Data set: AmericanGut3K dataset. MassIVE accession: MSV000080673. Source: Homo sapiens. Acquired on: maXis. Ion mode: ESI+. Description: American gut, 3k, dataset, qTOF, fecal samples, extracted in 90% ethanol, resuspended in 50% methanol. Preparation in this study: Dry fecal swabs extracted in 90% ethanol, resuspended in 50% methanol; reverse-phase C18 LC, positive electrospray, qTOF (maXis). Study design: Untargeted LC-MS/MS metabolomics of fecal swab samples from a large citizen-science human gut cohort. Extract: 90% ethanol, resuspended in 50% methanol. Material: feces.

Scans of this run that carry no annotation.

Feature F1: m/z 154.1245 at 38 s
108.0798(5)
127.0283(13)
127.0784(8)
133.0279(5)
136.9283(7)
145.0171(9)
152.1044(9)
154.1238(100)

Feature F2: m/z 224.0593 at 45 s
108.0424(6)
126.0515(11)
132.0936(6)
136.0424(6)
146.0526(8)
151.1090(5)
152.0661(5)
162.0553(100)
164.0328(10)
184.9700(7)
190.9329(8)
200.9682(9)
205.0087(5)
206.0413(15)
206.1977(6)
208.0465(7)

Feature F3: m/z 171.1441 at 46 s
84.9588(52)
91.0651(63)
102.9702(56)
110.0615(85)
145.0039(52)
146.9978(100)
150.0124(63)
159.0533(75)

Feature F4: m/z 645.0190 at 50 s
127.0697(27)
246.0378(34)
300.0677(29)
310.0739(21)
311.9675(20)
335.0294(18)
339.2122(16)
357.1334(26)
357.2277(22)
386.8979(27)
388.1179(23)
461.0440(28)
500.9388(17)
516.0164(19)
540.0657(31)
548.0171(25)
559.9824(27)
605.0249(17)
618.6894(16)
645.0188(100)

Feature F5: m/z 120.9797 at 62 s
93.0703(45)
96.9955(29)
103.0539(100)

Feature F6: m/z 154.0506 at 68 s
108.7685(6)
154.0493(100)

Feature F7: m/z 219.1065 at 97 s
84.0413(15)
113.0907(23)
114.9760(38)
141.0684(20)
149.0054(19)
169.1474(27)
177.0039(24)
179.0649(20)
199.1185(29)
216.9503(22)
217.0259(14)
217.1056(100)

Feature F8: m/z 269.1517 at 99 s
142.9799(8)
158.1204(6)
169.0941(13)
198.9509(8)
211.0753(5)
213.0774(6)
214.0571(9)
249.0284(9)
262.0927(9)
264.9723(7)
269.1484(100)

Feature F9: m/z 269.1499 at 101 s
83.0465(8)
103.0365(8)
116.0358(9)
116.9649(6)
129.0510(9)
131.9727(8)
136.0609(6)
138.0552(14)
161.0501(9)
169.0826(10)
185.0246(8)
200.9776(10)
203.0191(9)
244.0249(8)
247.9430(10)
250.1242(12)
253.1484(8)
264.0286(10)
264.9044(5)
265.0181(9)
269.1486(100)

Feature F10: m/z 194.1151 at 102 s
89.0581(62)
91.0522(15)
107.0730(25)
133.0830(72)
135.0405(18)
151.0842(28)
179.0940(25)
185.9373(18)
194.1177(100)

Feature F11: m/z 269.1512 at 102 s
84.9623(89)
119.0844(36)
153.1218(42)
160.9193(56)
182.9881(62)
189.1263(64)
190.0964(87)
190.1490(78)
195.1254(51)
208.1456(62)
214.0382(53)
227.9239(58)
235.1027(56)
245.0629(100)

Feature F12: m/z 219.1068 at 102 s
119.8969(26)
131.0019(31)
137.0400(31)
161.1320(38)
165.0689(31)
167.1051(19)
172.9527(41)
175.1421(36)
194.9451(21)
214.9315(37)
217.0996(100)

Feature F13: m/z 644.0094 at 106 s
158.9613(8)
273.1358(4)
293.0753(8)
333.1286(5)
441.0674(11)
457.1011(6)
498.9423(8)
504.8851(5)
547.9044(6)
555.1146(4)
555.3766(5)
564.4457(7)
585.1411(6)
598.9567(5)
599.8884(5)
607.9323(7)
626.4312(6)
630.4543(5)
644.0125(100)

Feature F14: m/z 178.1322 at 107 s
119.0476(100)
133.0906(25)
158.9568(35)
159.0165(17)
176.0090(36)

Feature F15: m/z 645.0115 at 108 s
182.9228(54)
182.9988(68)
270.9693(41)
291.9405(66)
319.1606(73)
326.9758(56)
335.2661(73)
408.8831(39)
411.0261(54)
461.1735(56)
463.0536(100)
463.7116(78)
464.9791(68)
467.0856(56)
473.8073(46)
485.7685(88)
487.8420(54)
522.4444(56)
535.1657(68)
535.7295(71)
540.9974(78)
542.9888(85)
548.2369(46)
571.5832(66)
599.1127(54)
603.9754(59)
605.4323(41)

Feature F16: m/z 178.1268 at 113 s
92.0555(41)
101.0031(29)
119.0507(100)
121.0641(30)
128.9473(39)
132.9720(38)
136.0907(34)
145.0236(29)
155.9752(37)

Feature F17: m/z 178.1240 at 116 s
91.0519(17)
98.9808(5)
119.0493(38)
133.0998(5)
136.0791(11)
138.0296(5)
149.0573(5)
159.0663(5)
161.0431(7)
162.1264(6)
163.0828(10)
178.1219(100)

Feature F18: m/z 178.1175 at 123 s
119.0500(15)
124.0827(4)
135.0826(5)
143.0889(4)
159.9721(4)
163.0781(7)
166.9467(3)
167.9740(4)
178.1212(100)

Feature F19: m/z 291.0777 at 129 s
107.0532(11)
107.0716(6)
115.0183(11)
126.0414(10)
139.0081(5)
144.0034(6)
159.1036(13)
160.0352(6)
174.0570(7)
175.0375(8)
177.0440(21)
183.0141(7)
195.0564(17)
204.1114(7)
207.0522(7)
215.7634(5)
221.0691(11)
222.0169(8)
223.0557(9)
228.1987(7)
233.9668(6)
239.9317(6)
245.1306(7)
251.0755(13)
254.1221(12)
266.0950(6)
275.1788(5)
277.9031(5)
286.9991(5)
289.0305(8)
289.0902(100)
289.1623(7)
289.2600(9)
291.0802(55)

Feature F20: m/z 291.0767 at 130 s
100.9906(6)
141.0035(8)
148.8972(4)
170.0777(4)
177.0437(6)
178.9988(6)
189.0390(5)
195.0518(14)
201.1027(4)
207.0562(5)
221.0645(3)
223.0810(6)
229.0440(6)
230.0993(4)
236.8803(3)
239.0756(10)
265.0910(4)
266.1020(7)
271.7634(8)
289.0859(100)
289.1256(7)
289.3015(8)
291.0768(49)

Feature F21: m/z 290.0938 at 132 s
101.0018(13)
109.1026(10)
115.0056(14)
137.0258(13)
151.1165(17)
166.1032(16)
169.0703(11)
177.0384(11)
181.0410(20)
183.9952(12)
195.0550(27)
207.1220(9)
221.0851(22)
221.8250(18)
225.0851(20)
229.0495(9)
229.1215(11)
231.0789(36)
246.1051(12)
247.0934(8)
265.0956(21)
266.9865(13)
271.0831(12)
271.1780(13)
273.1170(11)
274.0635(17)
277.0701(10)
278.0695(27)
280.8425(12)
283.0390(14)
286.8475(10)
288.1288(18)
290.0933(100)

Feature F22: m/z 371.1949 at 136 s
89.0537(6)
100.9995(5)
117.0162(7)
117.0918(5)
133.0832(15)
162.0679(8)
168.1055(5)
182.0863(5)
183.0726(7)
185.0468(8)
186.1046(7)
186.1373(10)
193.1028(6)
205.0208(5)
208.0781(6)
222.1247(5)
231.0641(6)
235.0626(7)
260.1999(5)
271.1442(7)
271.1693(6)
284.7744(11)
285.1521(5)
287.9331(8)
324.0792(13)
327.1240(7)
327.9568(5)
332.3466(11)
335.1556(6)
351.6821(7)
351.8034(9)
359.0641(7)
360.0125(10)
369.1692(10)
369.2951(7)
371.1934(100)

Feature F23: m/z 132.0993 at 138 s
86.0953(100)
87.0981(6)
90.9039(6)
122.0211(5)
129.0406(8)
132.1027(58)

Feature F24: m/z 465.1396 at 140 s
133.9749(5)
149.1337(6)
151.0336(6)
151.1460(5)
166.0698(4)
197.1085(5)
205.1635(4)
205.1970(4)
215.0321(6)
221.0677(5)
224.9790(4)
236.1152(5)
237.1262(6)
265.1047(4)
281.0884(5)
283.1173(5)
283.1709(6)
286.0748(4)
292.8580(5)
299.3432(6)
312.1692(4)
325.0598(6)
340.1494(6)
344.0631(3)
355.0796(4)
355.9633(10)
382.9780(4)
386.1873(4)
388.3574(5)
389.9727(6)
408.0785(5)
408.2455(6)
413.5066(5)
445.1591(7)
449.1895(4)
465.1382(100)

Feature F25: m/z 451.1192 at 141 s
124.9993(8)
195.0652(7)
205.0382(11)
208.1123(9)
214.9724(9)
217.9423(12)
223.0704(19)
239.0872(7)
262.1064(10)
268.9095(8)
289.1095(11)
292.0967(8)
306.1174(9)
321.0837(6)
324.1193(10)
331.1630(7)
347.1616(11)
356.0006(10)
356.8334(6)
359.2559(5)
359.9827(9)
365.6841(10)
373.1208(8)
389.8770(6)
401.1678(7)
408.2114(6)
413.2483(6)
416.0177(10)
423.5069(8)
426.8761(6)
431.1760(7)
448.0544(12)
449.1407(11)
449.1890(8)
451.1201(100)

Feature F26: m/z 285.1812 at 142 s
88.0489(4)
89.0587(100)
90.0634(6)
97.1145(4)
99.0447(5)
107.0679(7)
114.0540(3)
117.0895(3)
118.9932(3)
123.1133(4)
130.0893(4)
133.0854(93)
134.0891(21)
151.0987(3)
176.1004(3)
177.1107(19)
178.1178(21)
195.1249(7)
196.1216(5)
197.1193(3)
199.0060(3)
221.0714(4)
221.1381(3)
222.1420(3)
239.1249(4)
239.1668(5)
240.1494(6)
247.2510(4)
256.0554(3)
258.9406(3)
262.9779(3)
266.2047(5)
266.2486(4)
267.0960(4)
283.1090(3)
283.1731(52)

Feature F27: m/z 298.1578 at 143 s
87.0435(4)
89.0592(40)
103.0375(19)
131.0694(4)
133.0856(37)
147.0658(4)
163.0972(5)
175.0968(4)
177.1120(22)
191.0911(2)
195.1236(4)
239.1485(3)
251.1514(4)
269.1608(2)
283.1755(100)

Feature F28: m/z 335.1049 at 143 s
145.0186(2)
207.0529(9)
217.1293(2)
221.0670(2)
227.1981(2)
265.0953(2)
275.1109(7)
277.0971(3)
333.0726(4)
333.1154(100)
335.1057(35)

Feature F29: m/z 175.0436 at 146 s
103.0370(8)
106.9947(16)
114.9801(7)
126.0457(10)
128.0814(8)
134.0363(8)
134.0603(9)
141.0404(12)
146.0323(19)
146.1490(5)
155.0499(25)
156.0972(7)
163.0347(8)
165.0131(13)
175.0430(100)

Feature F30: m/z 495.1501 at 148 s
101.0594(5)
133.1029(5)
164.0765(6)
172.1339(4)
175.1454(7)
188.9589(5)
193.0405(9)
200.0956(4)
216.0569(4)
216.9423(4)
219.0914(6)
237.1490(6)
255.1578(6)
267.1674(5)
272.0883(4)
279.0623(4)
279.1879(4)
291.0808(4)
303.8082(6)
327.1212(5)
340.2197(5)
345.0615(5)
375.1067(7)
375.2007(9)
376.2158(4)
417.1241(4)
420.5019(4)
425.0486(7)
433.9575(7)
436.9576(4)
452.0946(5)
473.1910(6)
479.1661(4)
493.1462(5)
493.2220(7)
495.1493(100)

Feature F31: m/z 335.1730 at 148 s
95.0486(11)
136.0734(8)
141.0513(12)
143.9900(7)
163.0781(12)
168.1053(9)
180.1015(27)
187.0311(12)
193.0099(11)
202.9254(8)
210.0744(6)
213.1133(8)
245.1329(8)
247.0822(7)
248.0843(6)
249.0866(9)
249.1256(8)
255.0767(7)
255.2299(7)
260.0411(6)
260.1824(7)
268.0776(11)
271.0827(7)
275.1098(14)
282.0219(6)
290.0870(7)
292.1638(13)
301.1192(8)
307.1254(8)
310.1589(10)
317.1602(7)
318.1133(8)
319.2986(13)
328.0838(11)
332.9968(14)
333.1176(100)

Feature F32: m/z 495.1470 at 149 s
105.0332(8)
114.0614(9)
137.0815(8)
177.1115(7)
180.0954(11)
181.1073(6)
182.0397(6)
189.0536(7)
199.0728(7)
203.0613(7)
212.8997(5)
222.0866(6)
243.1014(8)
244.1017(7)
268.0740(8)
275.0721(5)
295.1275(4)
297.1647(6)
308.1414(5)
312.1919(6)
320.9286(6)
328.1206(7)
328.1641(8)
337.1607(7)
339.1000(10)
359.2363(5)
363.1510(8)
415.1083(6)
415.1811(4)
439.2309(6)
466.1782(6)
479.2366(6)
490.7296(7)
492.4664(7)
493.1796(9)
495.1490(100)

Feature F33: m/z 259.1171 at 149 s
118.0641(11)
121.0651(8)
122.0916(8)
138.1305(7)
142.0853(12)
147.0539(12)
150.0999(7)
167.9226(6)
180.0967(14)
191.0666(11)
202.1261(5)
231.0268(10)
232.0818(6)
235.0482(7)
238.1013(8)
249.1540(7)
250.0926(12)
251.0999(10)
259.1178(100)

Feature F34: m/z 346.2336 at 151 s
89.0589(31)
90.0621(2)
133.0856(40)
134.0880(4)
177.1119(15)
221.1363(4)
239.1503(3)
283.1761(2)
327.2012(100)
328.2041(25)
329.2064(4)
344.2272(7)

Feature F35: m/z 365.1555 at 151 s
305.1551(12)
363.1628(100)
365.1602(27)

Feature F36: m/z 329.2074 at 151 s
89.0591(81)
90.0629(6)
133.0857(98)
134.0882(8)
177.1118(38)
178.1155(4)
221.1374(5)
239.1486(6)
283.1739(5)
327.2013(100)
329.2059(3)

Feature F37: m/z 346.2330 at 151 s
89.0590(36)
90.0627(2)
133.0854(37)
134.0884(4)
177.1121(16)
178.1163(3)
221.1379(5)
239.1475(3)
283.1751(3)
327.2014(100)
328.2048(25)
329.2058(4)
344.2259(6)

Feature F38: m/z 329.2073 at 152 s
87.0444(5)
89.0588(78)
90.0633(3)
133.0854(85)
134.0896(11)
151.0909(2)
177.1116(34)
178.1155(5)
221.1374(4)
239.1492(7)
283.1759(6)
284.1864(2)
327.2012(100)
329.2097(4)

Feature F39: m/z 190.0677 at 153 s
86.0578(2)
86.9766(3)
109.0933(2)
113.0374(2)
129.0487(3)
130.0216(3)
139.0538(28)
139.9843(3)
141.0253(3)
147.0380(3)
148.0559(6)
150.9684(3)
152.0562(2)
155.0476(3)
160.0656(3)
161.0325(2)
161.0650(32)
161.9798(2)
163.0242(3)
165.0292(3)
167.9730(2)
168.0567(8)
173.0698(4)
177.0483(5)
181.0407(1)
190.0669(100)

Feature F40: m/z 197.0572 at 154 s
81.0682(5)
85.0308(6)
120.0236(6)
128.0181(5)
130.9660(5)
139.0433(7)
141.1263(4)
146.0410(12)
148.0614(4)
151.0251(4)
151.0750(5)
159.0328(5)
168.0562(76)
169.1247(3)
172.9918(5)
177.0378(4)
197.0585(100)
